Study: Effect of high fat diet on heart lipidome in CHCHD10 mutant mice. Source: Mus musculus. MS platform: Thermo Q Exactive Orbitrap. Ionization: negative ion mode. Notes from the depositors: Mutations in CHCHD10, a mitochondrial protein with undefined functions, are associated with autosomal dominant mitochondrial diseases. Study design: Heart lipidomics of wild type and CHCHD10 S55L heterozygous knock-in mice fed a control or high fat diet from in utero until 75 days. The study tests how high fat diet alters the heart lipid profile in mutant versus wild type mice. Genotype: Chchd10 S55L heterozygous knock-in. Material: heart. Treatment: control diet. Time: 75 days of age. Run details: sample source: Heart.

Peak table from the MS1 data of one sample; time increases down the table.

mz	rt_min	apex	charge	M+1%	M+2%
966.5783	19.37	7.7e4	-	-	-
846.5765	19.39	3.3e5	1	86	-
928.5323	19.39	2.0e5	1	68	-
627.5233	19.39	1.4e5	-	-	-
762.5437	19.41	6.0e5	1	47	-
1560.0983	19.41	4.4e5	1	98	-
1159.7192	19.41	4.3e5	1	71	29
1578.1480	19.41	3.9e5	1	106	-
922.5128	19.41	3.1e5	1	59	-
215.0096	19.41	2.7e5	-	-	-
940.4860	19.41	1.9e5	-	-	-
791.9681	19.41	1.8e5	-	-	-
1558.0824	19.41	1.2e5	1	91	-
1173.2888	19.41	1.2e5	1	31	-
309.1706	19.41	1.2e5	-	-	-
675.4951	19.41	1.2e5	-	-	-
816.5563	19.41	1.1e5	-	-	-
892.4812	19.41	9.3e4	-	-	-
723.5154	19.41	9.3e4	-	-	-
1297.8388	19.41	8.5e4	-	-	-
942.4835	19.41	8.2e4	-	-	-
876.5175	19.43	3.4e5	-	-	-
701.5097	19.43	2.2e5	-	-	-
979.6378	19.43	2.0e5	-	-	-
979.4880	19.43	1.7e5	1	73	-
473.2825	19.43	1.3e5	-	-	-
851.5177	19.43	1.1e5	-	-	-
1275.8293	19.43	9.5e4	-	-	-
906.5327	19.43	9.2e4	-	-	-
636.8792	19.43	4.4e4	-	-	-
885.5488	19.45	3.2e5	1	57	-
1584.0963	19.45	2.6e5	1	109	-
704.5237	19.45	1.2e5	-	-	-
221.1542	19.45	9.9e4	-	-	-
1065.9932	19.45	9.8e4	-	-	-
829.5808	19.45	8.5e4	-	-	-
738.5085	19.45	8.3e4	-	-	-
908.6379	19.47	5.6e5	-	-	-
844.5466	19.47	4.1e5	1	49	-
339.1997	19.47	2.7e5	-	-	-
